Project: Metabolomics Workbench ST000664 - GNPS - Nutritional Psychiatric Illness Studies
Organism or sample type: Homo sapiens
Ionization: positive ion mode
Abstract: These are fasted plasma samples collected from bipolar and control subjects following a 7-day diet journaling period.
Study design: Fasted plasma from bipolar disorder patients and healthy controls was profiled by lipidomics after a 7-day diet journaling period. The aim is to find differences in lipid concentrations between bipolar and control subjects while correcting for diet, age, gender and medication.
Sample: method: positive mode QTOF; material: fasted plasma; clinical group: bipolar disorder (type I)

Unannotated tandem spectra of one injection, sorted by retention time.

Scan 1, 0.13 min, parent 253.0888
strong (>30%): 59.0588 116.9612 195.0248
medium (5-30%): 134.9708

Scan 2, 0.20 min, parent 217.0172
strong (>30%): 98.9696 158.0033
medium (5-30%): 54.9856 97.9850 155.0594 157.0102 173.0686
weak (<5%): 111.0371

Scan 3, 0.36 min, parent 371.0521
strong (>30%): 116.9589 195.0267 280.2145 297.2375 298.2182 317.0339
medium (5-30%): 129.0469 268.2486 271.0366 292.9837 293.0091 328.9829 355.0525

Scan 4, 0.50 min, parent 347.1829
strong (>30%): 347.1811
medium (5-30%): 138.9775 203.0457 215.0485 243.0122 285.0241 286.9979 301.0127 303.0280 303.0489
weak (<5%): 94.9286 166.0738 214.0447 239.0201

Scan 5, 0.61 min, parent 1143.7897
strong (>30%): 376.2584 393.2858 768.5345
medium (5-30%): 751.5082 1143.7845

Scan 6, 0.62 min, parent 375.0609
strong (>30%): 217.0137 302.0788 314.9859 332.9987
medium (5-30%): 122.1046 315.0090

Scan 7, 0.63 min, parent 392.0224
strong (>30%): 332.0471 376.2595
medium (5-30%): 113.0578 149.0246 208.0485 226.0565 252.0335 270.0404 288.0525 302.8888 330.9749 375.2450

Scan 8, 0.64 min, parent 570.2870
strong (>30%): 195.0361 570.2841
medium (5-30%): 116.9681
weak (<5%): 376.2592

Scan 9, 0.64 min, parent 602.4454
strong (>30%): 602.4425
medium (5-30%): 277.1965 585.3793 585.4141
weak (<5%): 59.0546 117.0963 161.1152 233.1672 376.2525 393.2870 415.2303

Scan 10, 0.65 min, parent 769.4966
strong (>30%): 376.2595 377.2628 393.2864 394.2892
medium (5-30%): 752.5122

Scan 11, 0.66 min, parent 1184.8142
strong (>30%): 434.3120 809.5611
medium (5-30%): 1184.8088

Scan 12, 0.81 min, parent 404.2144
strong (>30%): 331.1304 387.1928
medium (5-30%): 175.0166 275.0672 404.2183

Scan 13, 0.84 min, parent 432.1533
strong (>30%): 119.0855 415.2122
medium (5-30%): 59.0629 135.0807 281.1378 391.1653 396.3006 414.3024 415.2619 432.1510
weak (<5%): 387.1901

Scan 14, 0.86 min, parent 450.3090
strong (>30%): 450.3053
medium (5-30%): 59.0632 392.2539 394.0861 409.1754 433.1572 433.2048
weak (<5%): 155.0712 308.1967 338.0298 397.3004 415.2948 432.8849 433.3309

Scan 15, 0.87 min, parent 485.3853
strong (>30%): 413.3388 414.3400 431.3502 432.3489 449.3606 450.3605 467.3705 485.3840
medium (5-30%): 404.3377 404.3614 425.1929 450.2994 468.3652 468.3811

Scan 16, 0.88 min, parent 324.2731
strong (>30%): 145.1258 251.1910 307.2513 324.2704
medium (5-30%): 89.0606 101.0974 133.0795 133.0876 160.0397 189.1487 261.2225 289.2177 306.2421 307.1348

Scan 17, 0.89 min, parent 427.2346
strong (>30%): 59.0626 427.2331
weak (<5%): 391.3113 409.3270 409.3398 410.2284

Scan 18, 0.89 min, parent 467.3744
strong (>30%): 385.2910 394.0844 409.0672 409.1100 413.3354 413.3557 431.3499 449.3465 450.1490 450.1936
medium (5-30%): 196.1427 217.1964 305.2458 431.3375

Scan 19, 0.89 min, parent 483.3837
strong (>30%): 402.3427 412.3289 420.3652 430.3355 448.3203 448.3448 465.3541 466.3599
medium (5-30%): 283.1747 284.1826 331.2599 338.2447 388.3388 466.3037

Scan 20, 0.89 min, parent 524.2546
strong (>30%): 451.1634
medium (5-30%): 331.1291 377.0894 395.1021 433.1528 507.2157 524.2604
weak (<5%): 387.1913

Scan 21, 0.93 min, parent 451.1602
strong (>30%): 331.1310 395.1030 451.1607
medium (5-30%): 59.0630 175.0140 275.0643 339.0309 377.0903 387.1914 390.9741 391.1736 433.1488 434.1503 434.2116

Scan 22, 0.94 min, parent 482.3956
strong (>30%): 411.3249 429.3351 447.3434 465.3607 482.4013
medium (5-30%): 133.0879 195.0340 279.2311 283.1748 315.2300 385.2946 387.3303 401.3460 419.3510

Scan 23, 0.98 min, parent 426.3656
strong (>30%): 59.0624 409.3008 426.3663
medium (5-30%): 223.1712 325.1646 368.3313 373.2435 389.9901 390.3284 391.2135 408.3558 409.3185
weak (<5%): 89.0616 373.3130

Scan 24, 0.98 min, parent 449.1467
strong (>30%): 337.0205 393.0837 449.1506
medium (5-30%): 260.9917 413.3383 431.3505
weak (<5%): 389.3292

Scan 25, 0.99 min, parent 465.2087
strong (>30%): 59.0627 385.2925 465.2092
medium (5-30%): 195.0398 401.3407 404.9852 411.3252 429.3424 430.3234 432.0862 447.3452 448.2229
weak (<5%): 419.3797 429.3193

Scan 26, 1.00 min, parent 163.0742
strong (>30%): 77.0418 105.0349
medium (5-30%): 57.0750 77.0536 102.9686 107.0768
weak (<5%): 135.0757

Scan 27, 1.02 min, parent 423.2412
strong (>30%): 350.1001 406.1646
medium (5-30%): 59.0679 219.1727 284.0219 293.0259 294.0367 340.9768 346.0216 346.0422 349.0977 423.2475
weak (<5%): 85.0322

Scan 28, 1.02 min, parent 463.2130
strong (>30%): 463.2098
medium (5-30%): 59.0626 446.2119
weak (<5%): 116.9677 201.1583 227.0174 281.0529 409.3153 427.3310 428.3295 445.3349 446.1001 446.1250

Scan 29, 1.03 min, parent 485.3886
strong (>30%): 404.3534 414.3456 432.3504 450.3613 468.3783
medium (5-30%): 289.2044 388.3373 390.3456 404.3741 406.3915 449.3714 467.3661 468.3584 485.3857

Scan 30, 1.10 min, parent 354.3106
strong (>30%): 59.0614 103.0789 354.3149
medium (5-30%): 98.9757 163.1345 175.1353 195.0352 319.1591 337.2252 337.2381

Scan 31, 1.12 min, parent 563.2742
strong (>30%): 563.2715
medium (5-30%): 59.0626 398.9229 399.1034 503.2900 503.3278 527.3063 545.4200
weak (<5%): 59.0682 195.0421 267.1764 317.1628 483.4102 503.2144

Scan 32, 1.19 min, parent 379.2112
strong (>30%): 100.1116 149.0231 214.9538 256.9637 258.9547 362.2388
medium (5-30%): 101.1166 113.1353 154.9330 214.9699 257.0046 258.9763 276.9510 319.0019

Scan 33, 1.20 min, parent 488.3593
strong (>30%): 471.3296 488.3564
medium (5-30%): 133.0862 233.1891 277.2150 359.2068
weak (<5%): 89.0615 121.0647 165.0890 177.1124 209.1158

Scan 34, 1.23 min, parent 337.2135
strong (>30%): 59.0621
medium (5-30%): 201.0452 216.9485 277.0272 279.0943 337.2157

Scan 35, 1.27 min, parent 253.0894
strong (>30%): 59.0627 116.9673 195.0354
medium (5-30%): 134.9801 253.0911

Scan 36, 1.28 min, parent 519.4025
strong (>30%): 501.4073 519.4011
medium (5-30%): 59.0621 131.0857 184.0719 195.0371 422.3630 439.3788 483.3659 483.3892 501.3867
weak (<5%): 79.0583

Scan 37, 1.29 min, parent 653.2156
strong (>30%): 653.2178
medium (5-30%): 59.0621 104.1035 184.0797 593.2983 593.3241 617.2505
weak (<5%): 59.0730 185.0760

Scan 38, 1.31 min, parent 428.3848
strong (>30%): 59.0623 428.3853
medium (5-30%): 100.1147 375.2401
weak (<5%): 411.3296

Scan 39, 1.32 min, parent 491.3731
strong (>30%): 491.3698
medium (5-30%): 184.0775 375.3276 387.2576 413.2439 473.3486
weak (<5%): 104.1088 203.1729 257.1788 291.2227 333.2908 345.2866 377.2660 473.3797

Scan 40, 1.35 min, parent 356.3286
strong (>30%): 59.0631 227.1270
medium (5-30%): 57.0714 59.0835 121.0627 133.0892 165.0893 253.1292 320.2637 339.2061 339.2438 339.2890 356.3251
weak (<5%): 89.0605

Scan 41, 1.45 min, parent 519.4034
strong (>30%): 460.2534 501.3884 519.4059
medium (5-30%): 146.9807 184.0738 313.2722 314.2762 403.3603 405.3111 451.1634 459.2463 465.3699 483.3820 502.3531

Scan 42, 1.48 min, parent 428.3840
strong (>30%): 267.1638 327.1850
medium (5-30%): 59.0631 271.1476 285.1768 299.1508 345.1979
weak (<5%): 227.1862

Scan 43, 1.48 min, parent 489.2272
strong (>30%): 59.0630 489.2317
medium (5-30%): 105.0736 195.0401 237.0903 239.1519 392.3572 401.1506 454.3434 472.3436
weak (<5%): 418.3756

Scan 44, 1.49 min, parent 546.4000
strong (>30%): 529.3717 546.3967
medium (5-30%): 184.0732 291.2325 403.2336
weak (<5%): 89.0603 121.0646 133.0854 165.0918 177.1096 209.1154 247.2032 335.2570 528.3397

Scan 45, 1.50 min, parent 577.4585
strong (>30%): 517.3511 577.4537
medium (5-30%): 59.0627 349.1641 431.3194 478.2905 480.3947 497.4237 517.3201 519.3992 559.3711 559.4003 559.4731 560.3975

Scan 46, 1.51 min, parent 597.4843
strong (>30%): 597.4814
medium (5-30%): 59.0623 496.3658 517.3522 524.1053 580.1707
weak (<5%): 267.1599 401.3425 459.3610 478.2720 479.2664 498.3559 523.0922 535.2938

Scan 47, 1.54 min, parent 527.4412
strong (>30%): 59.0628 527.4412
weak (<5%): 133.0861 219.1744 327.1997 328.2059 386.2870 491.3154 497.7724 502.3211 510.4031 525.7602

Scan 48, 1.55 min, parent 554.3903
strong (>30%): 184.0734 496.3403
medium (5-30%): 554.3925

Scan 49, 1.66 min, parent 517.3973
strong (>30%): 457.1927 487.7852 500.3717
medium (5-30%): 104.1063 217.0205 262.9910

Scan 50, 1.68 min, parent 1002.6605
strong (>30%): 991.6752 1002.6581
medium (5-30%): 496.3399 518.3230 534.2964
weak (<5%): 459.2455 992.6390

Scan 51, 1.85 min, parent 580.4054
strong (>30%): 522.3548
medium (5-30%): 184.0733 504.3435 580.4048

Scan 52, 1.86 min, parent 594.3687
strong (>30%): 594.3664
medium (5-30%): 104.1078 184.0736 478.2578 534.2918 535.2830
weak (<5%): 162.9478 277.2269 419.1938 431.1803 475.2014 475.2231 558.4623 559.4498

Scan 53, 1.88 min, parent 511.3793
strong (>30%): 184.0732
medium (5-30%): 185.0769 493.3456
weak (<5%): 125.0008

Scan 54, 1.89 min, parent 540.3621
strong (>30%): 540.3665
medium (5-30%): 184.0726 327.2013 469.4062 487.4019 499.1966 505.4257 522.3571 523.4308
weak (<5%): 89.0624 104.1086 133.0845 177.1117 195.0342

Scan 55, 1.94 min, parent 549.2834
strong (>30%): 549.2866
medium (5-30%): 59.0626
weak (<5%): 184.0722 185.0745 195.0358 229.0039 435.1700 489.2747 490.2460 493.2096 531.3918 531.4355 547.5306

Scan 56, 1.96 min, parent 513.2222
strong (>30%): 457.1509 513.2228
medium (5-30%): 232.9823 250.9908 319.1938
weak (<5%): 496.4156

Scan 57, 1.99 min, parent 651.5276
strong (>30%): 651.5270
medium (5-30%): 59.0631 457.3293
weak (<5%): 184.0768 371.2146 468.1480 468.1624 532.3341 591.3185 591.3957 592.3382 615.4446 634.3299 634.4618

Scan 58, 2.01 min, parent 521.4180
strong (>30%): 401.1994 503.4059 521.4187
medium (5-30%): 184.0738 195.0338 213.0503 259.0126 327.2235 391.3550 405.3702 465.1758 467.3897 485.3973 510.3628

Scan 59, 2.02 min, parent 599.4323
strong (>30%): 319.1931 599.4357
medium (5-30%): 59.0623 337.2047

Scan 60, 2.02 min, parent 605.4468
strong (>30%): 325.2113 605.4448
medium (5-30%): 217.0170 411.0465

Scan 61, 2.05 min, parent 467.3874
strong (>30%): 59.0620 404.3620 414.3441 432.3517 450.3716 467.3838
medium (5-30%): 195.0399 273.1527 279.2273 280.2342 290.2103 390.3520 450.3489
weak (<5%): 201.1587

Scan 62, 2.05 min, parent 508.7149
strong (>30%): 59.0656 100.1141 251.2007 472.4365 491.3699
medium (5-30%): 125.0028 249.1841 367.3002 435.1689 435.2237 473.3697 490.3278 491.2862 491.3315

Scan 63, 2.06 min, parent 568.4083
strong (>30%): 510.3551
medium (5-30%): 184.0732 492.3437 568.4062

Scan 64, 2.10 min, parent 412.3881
strong (>30%): 59.0622 412.3853
medium (5-30%): 100.1119 217.0179 218.0208 232.9807 293.0064 352.0499
weak (<5%): 311.0115

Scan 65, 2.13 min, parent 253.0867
strong (>30%): 59.0628 116.9679 195.0360
medium (5-30%): 253.0888
weak (<5%): 134.9782

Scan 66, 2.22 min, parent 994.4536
strong (>30%): 433.1525 489.2152 506.2410 994.4469
medium (5-30%): 377.0910 865.2972 921.3579 977.4210

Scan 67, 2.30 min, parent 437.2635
strong (>30%): 295.1935 377.1969
medium (5-30%): 59.0626 313.2033 336.2193 355.2173 395.2086 437.2622

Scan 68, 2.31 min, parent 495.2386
strong (>30%): 217.0204 239.0010 495.2427
medium (5-30%): 59.0653 301.0737 301.2125 377.2006 393.1711 477.3992 478.3881

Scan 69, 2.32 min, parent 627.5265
strong (>30%): 627.5284
medium (5-30%): 59.0620 569.4196 592.4841 610.4799
weak (<5%): 139.1245 195.0357 341.3047 361.0919 567.2006 569.3992 574.4723 592.4274 609.4265

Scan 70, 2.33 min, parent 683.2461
strong (>30%): 427.0105 683.2478
medium (5-30%): 195.0361 232.9821 324.9052 445.0220

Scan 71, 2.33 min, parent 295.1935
strong (>30%): 295.1960
medium (5-30%): 116.9676 195.0370 237.0851
weak (<5%): 56.9665 56.9748 71.9530 134.9800 152.9932 169.0463 196.0386 221.1186 225.1114 239.1339

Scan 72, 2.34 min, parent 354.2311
strong (>30%): 295.1952 354.2339
medium (5-30%): 103.0765 175.1337 292.9989 313.2052
weak (<5%): 296.2029

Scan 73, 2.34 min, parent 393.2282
strong (>30%): 376.2570
medium (5-30%): 149.0222 217.0236 310.1687 311.1791

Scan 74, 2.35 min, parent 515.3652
strong (>30%): 247.1646 265.1774 273.1832 291.1983
medium (5-30%): 321.2423 353.2437 397.2512 411.1716 411.1830 453.1939 455.1693 455.1931 480.4014 498.4241

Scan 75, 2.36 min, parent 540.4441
strong (>30%): 327.2016 505.4242 523.4366 540.4441
medium (5-30%): 89.0627 133.0850 177.1138 195.0329 459.4186 469.4013 487.4106
weak (<5%): 147.1110 523.3541

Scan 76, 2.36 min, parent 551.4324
strong (>30%): 295.1942 551.4337
medium (5-30%): 313.2047 491.2263
weak (<5%): 59.0633

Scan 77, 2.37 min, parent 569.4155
strong (>30%): 569.4136
medium (5-30%): 375.3093 511.3674 533.4529 534.4633 551.4570
weak (<5%): 104.1099 191.1429 448.9950 466.2362 509.3023 516.4370 552.4031 552.4711

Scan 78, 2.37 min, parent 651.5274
strong (>30%): 184.0734 651.5280
medium (5-30%): 59.0634 185.0775 547.2718
weak (<5%): 468.3808 575.4641

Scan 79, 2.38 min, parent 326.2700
strong (>30%): 308.2568 309.2852 326.2708
medium (5-30%): 67.0618 82.0670 93.0677 121.1020 181.0177 264.2584 309.2281

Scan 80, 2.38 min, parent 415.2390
strong (>30%): 295.1941
medium (5-30%): 296.1943 313.2052 355.2146
weak (<5%): 373.2289

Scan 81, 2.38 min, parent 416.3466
strong (>30%): 295.1937 296.1984
medium (5-30%): 59.0618 297.1952 297.2834 299.1644 313.2063 314.2125 355.2141 356.2193 380.3071 399.2557 399.3520 416.3440

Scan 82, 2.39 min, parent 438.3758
strong (>30%): 133.0857 239.1496 378.1993 421.3531
medium (5-30%): 59.0632 89.0607 149.0219 239.8520 266.2870 266.2982 295.1926 296.1960 336.2052 403.3171

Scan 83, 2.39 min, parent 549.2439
strong (>30%): 489.2248
medium (5-30%): 232.9819 250.9935 507.2299 531.4224

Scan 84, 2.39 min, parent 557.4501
strong (>30%): 301.2119 557.4487
medium (5-30%): 195.0335 429.2580 437.2090 498.3096 499.2668
weak (<5%): 497.2049 497.2867 498.2849 522.4224 539.4103 540.2029

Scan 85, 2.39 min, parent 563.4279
strong (>30%): 563.4246
medium (5-30%): 504.2557 545.4948
weak (<5%): 59.0640 86.0974 195.0379 217.0147 283.1886 339.2484 341.1948 343.2208 459.2361 503.2523 528.4106

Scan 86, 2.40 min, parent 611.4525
strong (>30%): 295.1945 551.4393 576.4689 594.4836
medium (5-30%): 279.2328 313.2081 355.2195 355.2318 404.3550 491.2263 524.3650 558.4531 611.4491 611.4615

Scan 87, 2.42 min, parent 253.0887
strong (>30%): 59.0631 116.9680 195.0362
medium (5-30%): 253.0901
weak (<5%): 134.9783

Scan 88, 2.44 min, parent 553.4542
strong (>30%): 553.4542
medium (5-30%): 59.0619 512.1815
weak (<5%): 195.0354 253.0868 359.1609 493.0333 495.3629

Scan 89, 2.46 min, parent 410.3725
strong (>30%): 59.0629 149.0224 410.3770
medium (5-30%): 217.0149 261.1567 393.2350 393.3248 393.3484
weak (<5%): 57.0784 115.0769 133.0843 282.1736 328.2199 393.2859

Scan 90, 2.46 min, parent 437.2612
strong (>30%): 59.0630 256.9641 295.1837 336.1790 377.1985
medium (5-30%): 195.0406 295.2133 299.2634 313.2032 377.0677 437.2565

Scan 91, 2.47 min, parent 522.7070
strong (>30%): 184.0736
medium (5-30%): 104.1102 124.9973 504.3287 504.3658
